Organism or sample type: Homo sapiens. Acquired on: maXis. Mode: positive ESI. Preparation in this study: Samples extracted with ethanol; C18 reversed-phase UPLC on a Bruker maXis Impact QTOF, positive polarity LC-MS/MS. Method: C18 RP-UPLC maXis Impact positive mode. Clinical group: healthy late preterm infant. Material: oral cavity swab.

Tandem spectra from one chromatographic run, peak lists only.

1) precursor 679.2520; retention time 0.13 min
366.1377, 20
365.1363, 100
338.1086, 10
337.1035, 47

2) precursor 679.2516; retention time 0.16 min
367.1427, 3
366.1392, 21
365.1350, 100
338.1089, 13
337.1036, 55

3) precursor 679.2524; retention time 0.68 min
367.1395, 4
366.1397, 30
365.1347, 100
338.1075, 11
337.1043, 60

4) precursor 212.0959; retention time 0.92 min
187.0280, 4
165.0532, 4
151.0387, 16
150.0629, 6
149.0577, 41
135.0432, 5
106.0358, 8
105.0333, 100
95.0503, 10
79.0570, 4

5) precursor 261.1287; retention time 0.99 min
261.1287, 100
235.0834, 4
219.0772, 3
217.0736, 23
215.0191, 3
199.0638, 16
191.0543, 3
180.0886, 23
171.0851, 36
163.0074, 4
162.0819, 7
159.0338, 4
144.0610, 5
141.0218, 6
127.0510, 5
125.0950, 9
118.0472, 15
107.0850, 3

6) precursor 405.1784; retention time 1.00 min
263.0789, 41
246.0746, 12
245.0682, 85
235.0825, 33
233.0708, 6
227.0582, 10
218.0778, 12
217.0739, 100
200.0672, 5
199.0632, 37
181.0510, 10
163.0733, 10
149.0614, 15
145.0160, 5
105.0332, 11

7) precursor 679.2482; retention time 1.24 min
366.1377, 20
365.1350, 100
338.1068, 11
337.1035, 50

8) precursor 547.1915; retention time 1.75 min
338.1074, 22
337.1029, 100
337.0602, 4
233.0769, 15

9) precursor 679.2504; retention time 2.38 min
367.1386, 4
366.1362, 20
365.1342, 100
338.1046, 10
337.1022, 48

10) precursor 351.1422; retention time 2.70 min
349.1808, 100
315.1275, 9
283.0948, 10
255.1005, 7
239.1039, 21
233.0728, 5
227.1076, 6
225.0918, 8
223.0742, 5
217.0776, 6
211.1097, 5
211.0780, 6
196.0860, 10
195.0795, 5
193.0853, 5
149.0583, 9
105.0328, 10
87.0433, 5

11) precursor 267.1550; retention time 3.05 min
267.1555, 100
265.1381, 16
249.1440, 5
249.1141, 4
215.0187, 11
207.0993, 5
197.0118, 6
189.0874, 5
187.0740, 6
159.0816, 6
155.0838, 5
131.0832, 10
129.0672, 5
123.0790, 8
105.0325, 5
91.0545, 9

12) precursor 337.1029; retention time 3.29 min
337.1018, 100
335.1862, 6
335.1472, 9
285.0620, 4
250.1174, 5
249.1099, 14
233.0754, 5
219.0986, 5
187.0715, 5
181.0812, 3
181.0488, 8
167.0670, 6
159.0779, 8
151.0352, 3
131.0846, 4
128.9865, 4
116.9850, 5
98.9735, 6

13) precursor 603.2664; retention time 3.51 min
433.1727, 5
417.1674, 4
416.1656, 21
415.1623, 100
281.0885, 3
264.0814, 5
263.0784, 49
245.0680, 22
227.0579, 6

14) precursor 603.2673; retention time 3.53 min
433.1726, 5
417.1679, 4
416.1661, 20
415.1624, 100
281.0888, 4
264.0818, 6
263.0786, 63
245.0682, 29
227.0575, 8

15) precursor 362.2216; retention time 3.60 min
263.0798, 6
245.0647, 5
215.0235, 5
165.0930, 5
164.0789, 16
163.0737, 100
133.0838, 17
124.0801, 7
106.0363, 11
105.0334, 83
102.0661, 9
89.0595, 23
73.0301, 13

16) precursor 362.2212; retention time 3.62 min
346.1840, 8
345.1779, 58
285.0641, 5
257.1053, 6
247.0984, 7
245.0717, 5
233.0894, 19
219.0715, 7
197.0064, 6
164.0770, 13
163.0740, 100
149.0611, 5
139.0741, 5
123.0817, 6
106.0367, 8
105.0335, 89
95.0495, 7
89.0592, 10

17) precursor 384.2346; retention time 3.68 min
382.1893, 6
371.0775, 22
286.0644, 6
285.0616, 52
282.0819, 100
267.0521, 30
249.0414, 10
239.0926, 6
230.0704, 6
215.0203, 35
197.0109, 31
181.0356, 8
178.9990, 17
176.0741, 4
163.0265, 9
160.9926, 6
149.0587, 45
105.0324, 65

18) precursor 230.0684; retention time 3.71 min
216.0241, 5
215.0211, 73
198.0147, 3
197.0107, 49
181.0359, 3
179.0001, 30
163.0273, 6
160.9895, 16
150.0616, 7
149.0586, 58
119.0006, 3
106.0373, 7
105.0332, 100
100.9913, 3
95.0489, 11
77.0395, 6

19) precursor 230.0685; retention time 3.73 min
216.0243, 4
215.0210, 72
198.0138, 3
197.0105, 53
179.0000, 29
163.0275, 6
160.9899, 13
150.0619, 5
149.0586, 52
117.0014, 4
106.0369, 8
105.0335, 100
100.9907, 4
95.0485, 9
77.0393, 7

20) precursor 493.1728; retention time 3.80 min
493.1747, 5
319.1054, 30
303.0260, 12
302.0951, 12
301.0944, 100
285.0621, 15
284.0862, 5
283.1486, 10
283.0844, 21
281.1715, 5
281.1369, 5
267.0520, 13
263.0795, 4
233.0782, 4
215.0190, 10
197.0120, 8
151.0395, 9
149.0606, 4

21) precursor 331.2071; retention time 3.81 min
331.2081, 25
150.0618, 9
149.0584, 100
105.0332, 28

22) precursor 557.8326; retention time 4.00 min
556.1923, 17
555.1927, 62
433.1472, 12
389.0959, 13
349.1811, 20
347.1752, 14
337.1065, 22
285.0630, 12
277.0956, 100
261.1031, 18
259.0834, 63
241.0772, 23
177.1100, 35
151.0362, 34
149.0591, 19
144.0777, 33
133.0844, 69
89.0595, 64

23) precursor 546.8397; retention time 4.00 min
338.1068, 18
337.1030, 100
233.0761, 14
133.0844, 4
89.0592, 4

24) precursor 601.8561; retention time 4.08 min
409.0545, 25
408.0577, 23
407.0532, 100
389.0453, 19
365.1342, 43
338.1048, 14
337.1021, 14
291.1554, 15
289.1379, 19
287.0587, 10
285.0601, 11
221.1392, 11
177.1108, 35
166.0903, 9
144.0757, 14
133.0842, 73
124.0805, 28
89.0597, 41

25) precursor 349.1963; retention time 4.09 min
349.1962, 100
347.1827, 7
347.1424, 5
333.2009, 6
331.1918, 4
215.0214, 6
197.0117, 7
189.1113, 5
183.1028, 4
153.0891, 5
149.0571, 5
133.1006, 4
125.0937, 4
121.1009, 4
105.0329, 20
97.1016, 4

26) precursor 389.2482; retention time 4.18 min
389.2488, 100
337.1054, 3
333.1618, 3
305.0778, 2
282.0837, 3
277.0752, 2
276.0739, 2
249.0913, 2
247.0767, 3
245.1337, 2
235.0916, 2
227.1233, 4
215.0195, 5
203.0733, 2
192.0719, 2
171.1013, 3
137.0592, 2
105.0340, 7

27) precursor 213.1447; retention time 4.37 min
150.0626, 11
149.0582, 43
106.0374, 11
105.0339, 100
95.0491, 20
77.0387, 8

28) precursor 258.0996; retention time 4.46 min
233.0374, 3
215.0213, 31
198.0133, 4
197.0117, 20
179.0013, 13
164.0773, 6
163.0750, 46
160.9896, 4
106.0371, 9
105.0333, 100
95.0484, 6

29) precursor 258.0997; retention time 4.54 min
233.0307, 4
229.0355, 4
216.0246, 4
215.0210, 59
211.0262, 3
198.0117, 3
197.0104, 40
179.0002, 24
164.0766, 4
163.0744, 40
160.9899, 10
106.0368, 8
105.0332, 100
95.0493, 4

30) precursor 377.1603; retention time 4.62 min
313.0934, 27
296.0854, 7
295.0833, 49
277.0732, 10
259.1022, 5
258.0997, 100
255.0515, 4
216.0238, 5
215.0210, 60
209.0669, 9
206.0864, 12
197.0818, 25
197.0106, 42
191.0577, 10
179.0005, 20
160.9895, 10
145.0687, 8
105.0334, 24

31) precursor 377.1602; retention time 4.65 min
314.1007, 5
313.0934, 28
296.0888, 7
295.0830, 46
277.0747, 11
258.0999, 100
216.0240, 5
215.0211, 65
209.0660, 11
206.0866, 11
197.0814, 21
197.0112, 47
191.0577, 11
178.9996, 24
160.9895, 12
149.0583, 5
145.0685, 7
105.0328, 25

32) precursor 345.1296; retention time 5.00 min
345.1277, 16
247.0822, 4
211.1298, 4
193.1182, 4
179.0697, 14
164.0775, 6
163.0739, 78
149.0594, 13
147.1174, 3
135.0422, 6
109.1007, 3
107.0869, 3
106.0373, 9
105.0333, 100
95.0497, 3

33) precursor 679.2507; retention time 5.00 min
367.1134, 12
366.1366, 22
365.1341, 100
353.2264, 3
351.2130, 9
338.1069, 11
337.1026, 67
285.1006, 7
247.0823, 4

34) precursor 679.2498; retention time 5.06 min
391.0854, 3
387.2019, 4
367.1340, 4
366.1382, 23
365.1342, 100
338.1060, 10
337.1027, 51

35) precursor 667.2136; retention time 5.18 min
665.4019, 4
622.0240, 4
355.1001, 4
354.1013, 16
353.2325, 3
353.1992, 4
353.0973, 100
351.2088, 4
338.1056, 14
337.1031, 60
335.1800, 4

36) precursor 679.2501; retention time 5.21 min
367.1382, 5
366.1377, 24
365.1344, 100
353.0987, 13
338.1066, 12
337.1036, 48

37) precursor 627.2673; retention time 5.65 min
627.2667, 93
625.3170, 9
625.0344, 15
624.0319, 100
623.0327, 8
560.0224, 9
471.1926, 12
457.1736, 40
453.1770, 34
440.1636, 14
439.1606, 36
337.1032, 15
301.0959, 8
287.0789, 9
263.0762, 24
245.0696, 9
227.1255, 29
213.1097, 26

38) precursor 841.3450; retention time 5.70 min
841.3442, 100
783.3318, 4
782.3272, 15
781.3253, 32
722.3049, 5
721.3053, 12
662.2966, 2
661.2817, 5
602.2631, 2
601.2603, 3
541.2426, 2
481.2186, 2
399.2137, 4
339.1937, 5
280.1761, 2
279.1727, 7
221.1331, 2
95.0512, 1

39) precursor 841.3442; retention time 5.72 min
841.3456, 100
783.3263, 4
782.3260, 12
781.3253, 30
722.3044, 5
721.3031, 11
662.2808, 3
661.2809, 6
601.2554, 4
541.2357, 1
481.2191, 1
399.2118, 2
340.1939, 1
339.1962, 7
337.1043, 1
280.1763, 2
279.1741, 5
221.1327, 2

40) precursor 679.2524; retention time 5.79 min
677.4393, 5
438.1899, 6
437.1908, 9
366.1370, 22
365.1339, 100
338.1065, 12
337.1021, 46

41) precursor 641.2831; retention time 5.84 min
641.2833, 100
472.1908, 7
471.1879, 36
454.1802, 19
453.1783, 88
416.1690, 4
415.1617, 10
337.1005, 7
301.0928, 11
279.2318, 4
263.0781, 27
245.0692, 10
228.1239, 6
227.1272, 54
227.0548, 7
209.1171, 4
171.1008, 5
149.0585, 9

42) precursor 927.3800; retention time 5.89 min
927.3818, 100
869.3728, 4
868.3617, 12
867.3630, 25
809.3470, 1
808.3378, 3
807.3409, 7
748.3135, 1
747.3250, 3
687.3036, 2
627.2792, 2
567.2567, 2
545.2779, 1
425.2317, 2
366.2135, 1
365.2107, 4
305.1847, 1
247.1463, 1

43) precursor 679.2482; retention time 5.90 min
677.4470, 4
385.1740, 4
381.1293, 3
369.1795, 3
367.2023, 4
367.1507, 5
366.1369, 16
365.2298, 4
365.1339, 100
363.1200, 5
338.1073, 8
337.1033, 47

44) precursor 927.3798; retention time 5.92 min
927.3806, 100
869.3684, 4
868.3659, 14
867.3619, 21
809.3404, 2
808.3461, 3
807.3423, 9
747.3276, 3
687.2985, 2
628.2820, 1
627.2877, 2
613.2891, 2
567.2604, 2
425.2265, 3
369.1880, 2
365.2085, 3
305.1834, 2
129.0666, 1

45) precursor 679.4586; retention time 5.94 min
679.4584, 97
677.4525, 4
367.2097, 6
367.1440, 3
366.1378, 25
365.2285, 3
365.1346, 100
363.1178, 5
338.1060, 10
337.1030, 48
335.2177, 3

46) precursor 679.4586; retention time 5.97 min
679.4585, 45
367.2076, 5
366.1381, 25
365.2277, 4
365.1343, 100
363.1203, 3
338.1061, 11
337.1031, 51

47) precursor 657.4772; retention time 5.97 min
639.3406, 8
620.2261, 18
619.2227, 49
469.2405, 14
469.0448, 26
415.2281, 9
397.2167, 16
371.2055, 8
345.1688, 9
341.1949, 12
340.1105, 52
339.1092, 82
338.1060, 100
337.1037, 60
227.1258, 23
189.1116, 12
175.1313, 8
117.0913, 9

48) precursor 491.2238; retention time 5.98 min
476.1079, 6
475.1055, 22
389.0894, 8
371.0787, 9
335.0978, 10
334.0952, 100
285.0620, 6
267.0522, 4
215.0212, 6
197.0109, 4
184.0717, 3
150.0622, 5
149.0586, 46
105.0332, 27

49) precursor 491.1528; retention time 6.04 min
476.1086, 7
475.1054, 28
389.0891, 9
371.0792, 11
345.0628, 3
335.0980, 9
334.0952, 100
285.0627, 8
267.0520, 6
215.0208, 8
197.0109, 6
179.0004, 3
150.0619, 6
149.0587, 58
105.0332, 37

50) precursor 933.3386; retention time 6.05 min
638.2378, 3
637.2341, 10
621.2255, 10
620.2269, 34
619.2235, 100
469.0467, 8

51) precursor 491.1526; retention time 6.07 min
476.1079, 7
475.1049, 28
389.0891, 9
371.0792, 12
345.0620, 3
335.0981, 10
334.0952, 100
285.0626, 9
267.0518, 6
215.0214, 10
197.0103, 6
178.9996, 4
150.0611, 6
149.0585, 60
106.0361, 3
105.0331, 40

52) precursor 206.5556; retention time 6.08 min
198.0166, 5
197.0113, 76
184.0041, 6
180.0054, 7
178.9995, 44
160.9896, 18
150.9835, 7
106.0354, 6
105.0339, 100
95.0491, 16
77.0396, 22

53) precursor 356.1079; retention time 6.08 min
311.0788, 6
285.0623, 5
267.0485, 3
215.0207, 9
197.0112, 7
179.0030, 3
149.0589, 100
119.0487, 14
105.0330, 46
95.0497, 3

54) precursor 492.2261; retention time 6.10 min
476.1066, 6
475.1056, 27
389.0894, 9
371.0786, 12
335.0978, 11
334.0952, 100
285.0632, 8
273.0776, 4
267.0529, 6
215.0207, 10
197.0108, 7
150.0618, 6
149.0585, 58
105.0331, 41

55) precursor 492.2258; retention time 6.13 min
476.1107, 6
475.1048, 25
389.0885, 9
371.0787, 12
335.0968, 11
334.0949, 100
285.0627, 9
267.0523, 7
215.0214, 10
197.0111, 8
178.9995, 4
150.0624, 5
149.0586, 57
106.0361, 3
105.0332, 39

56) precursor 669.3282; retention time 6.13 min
669.3271, 20
667.3128, 8
392.2401, 8
391.2331, 29
389.2181, 9
374.2279, 26
373.2242, 100
372.2144, 8
371.2090, 33
356.2179, 3
355.2154, 13
354.0798, 5
353.2000, 8
353.0753, 10
338.1057, 4
337.1007, 9
261.0988, 4
231.0889, 3

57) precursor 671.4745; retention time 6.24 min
671.4775, 10
669.4634, 3
669.3281, 14
392.2370, 7
391.2360, 34
375.2278, 4
374.2267, 18
373.2247, 100
371.2098, 8
356.2171, 4
355.2131, 22
338.1060, 5
337.1023, 5

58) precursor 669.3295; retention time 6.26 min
669.3257, 21
667.3135, 5
511.1651, 10
391.2332, 33
389.2178, 5
374.2253, 23
373.2248, 100
372.2102, 6
371.2094, 26
370.1965, 5
369.1919, 8
355.2128, 23
353.1965, 8
353.1554, 6
338.1051, 9
337.1028, 37
247.0821, 5
233.0681, 12

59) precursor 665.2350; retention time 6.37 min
371.2074, 4
352.1220, 19
351.1186, 100
338.1068, 14
337.1032, 70

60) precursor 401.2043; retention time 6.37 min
401.2062, 100
399.3079, 29
399.1718, 6
399.0742, 11
389.0878, 7
371.2098, 5
353.2064, 7
345.1426, 26
329.1992, 7
285.0625, 6
271.0569, 9
215.0223, 16
197.0103, 13
163.0710, 8
160.9868, 7
149.0940, 6
149.0576, 35
105.0321, 28

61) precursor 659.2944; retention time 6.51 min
657.3611, 5
385.1920, 4
367.1727, 4
365.1652, 4
365.1358, 7
349.1640, 3
348.1593, 12
347.1579, 100
346.1833, 6
345.1789, 66
345.1047, 4
338.1053, 15
337.1031, 85
291.0947, 18
289.1183, 5

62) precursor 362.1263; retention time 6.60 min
215.0208, 16
197.0107, 11
178.9991, 6
164.0778, 8
163.0741, 68
106.0364, 8
105.0332, 100

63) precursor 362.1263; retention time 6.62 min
215.0208, 11
197.0101, 9
178.9996, 7
164.0775, 9
163.0743, 75
106.0365, 9
105.0332, 100
95.0493, 4

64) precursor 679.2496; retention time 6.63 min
366.1378, 14
365.1341, 63
338.1065, 19
337.1030, 100

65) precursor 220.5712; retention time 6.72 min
219.0118, 4
216.0249, 8
215.0203, 100
197.0111, 88
196.9759, 5
179.0000, 38
168.9927, 13
160.9885, 20
150.9839, 18
117.0005, 8
106.0390, 14
105.0336, 77
95.0490, 24
81.0349, 4
77.0392, 11
56.9696, 6

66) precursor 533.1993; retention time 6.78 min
522.1494, 7
521.1469, 25
504.1400, 26
503.1365, 78
400.1128, 12
399.1102, 50
381.1001, 13
363.1293, 9
362.1265, 74
319.0473, 6
301.1082, 27
215.0213, 13
197.0105, 7
164.0771, 11
163.0743, 100
149.0584, 7
106.0362, 7
105.0332, 82

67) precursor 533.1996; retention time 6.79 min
522.1487, 8
521.1465, 27
504.1398, 26
503.1362, 84
400.1131, 11
399.1097, 51
381.0993, 14
363.1293, 10
362.1266, 73
319.0468, 7
301.1078, 29
215.0210, 13
197.0103, 8
164.0778, 11
163.0741, 100
149.0588, 8
106.0368, 7
105.0331, 89

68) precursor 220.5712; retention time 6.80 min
217.0199, 3
215.0211, 96
211.0253, 4
198.0158, 4
197.0105, 59
180.0021, 4
179.0011, 31
168.9948, 7
163.0744, 6
160.9904, 20
150.9821, 15
106.0393, 5
105.0335, 100
95.0491, 15
77.0406, 10

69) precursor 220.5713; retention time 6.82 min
216.0242, 6
215.0223, 78
198.0123, 8
197.0106, 68
179.0009, 27
178.9743, 3
168.9944, 10
165.9912, 3
163.0787, 3
160.9901, 17
150.9837, 20
116.9999, 4
106.0378, 7
105.0332, 100
95.0492, 17
77.0388, 9

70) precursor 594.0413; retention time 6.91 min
539.2870, 17
495.2614, 35
451.2357, 40
407.2092, 35
291.2336, 24
247.2083, 42
221.1391, 16
177.1128, 60
166.0905, 32
165.0934, 16
147.0824, 21
144.0780, 34
133.0870, 100
124.0829, 22
121.0657, 45
102.0683, 21
89.0611, 67
85.1035, 14

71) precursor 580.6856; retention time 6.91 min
580.6812, 100
579.0110, 43
578.6751, 49
495.2627, 7
451.2355, 9
407.2060, 9
291.2336, 6
247.2072, 11
242.2854, 6
177.1132, 16
166.0919, 6
165.0932, 5
144.0783, 7
133.0867, 24
124.0813, 5
121.0654, 10
102.0685, 5
89.0610, 17

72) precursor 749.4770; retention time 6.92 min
749.4683, 100
747.4835, 3
746.9646, 6
746.4605, 7
495.2671, 2
451.2405, 2
407.2123, 3
291.2380, 8
247.2104, 9
177.1160, 7
166.0948, 3
165.0940, 2
144.0800, 4
133.0886, 16
124.0836, 3
121.0673, 4
102.0701, 2
89.0622, 8

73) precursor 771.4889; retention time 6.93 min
771.4819, 100
769.4877, 4
768.9823, 7
768.4738, 7
451.2421, 3
407.2150, 3
291.2377, 6
247.2109, 8
221.1427, 2
188.1070, 2
177.1159, 7
166.0935, 4
165.0943, 2
144.0802, 4
133.0886, 13
124.0832, 2
121.0673, 2
89.0627, 6

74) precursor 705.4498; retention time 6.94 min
705.4410, 100
703.4382, 3
702.9339, 6
702.4311, 8
451.2398, 2
366.1479, 9
365.1439, 60
291.2374, 6
247.2105, 7
177.1153, 6
166.0933, 2
165.0941, 3
144.0800, 3
133.0885, 14
124.0833, 3
121.0668, 4
102.0702, 3
89.0625, 6
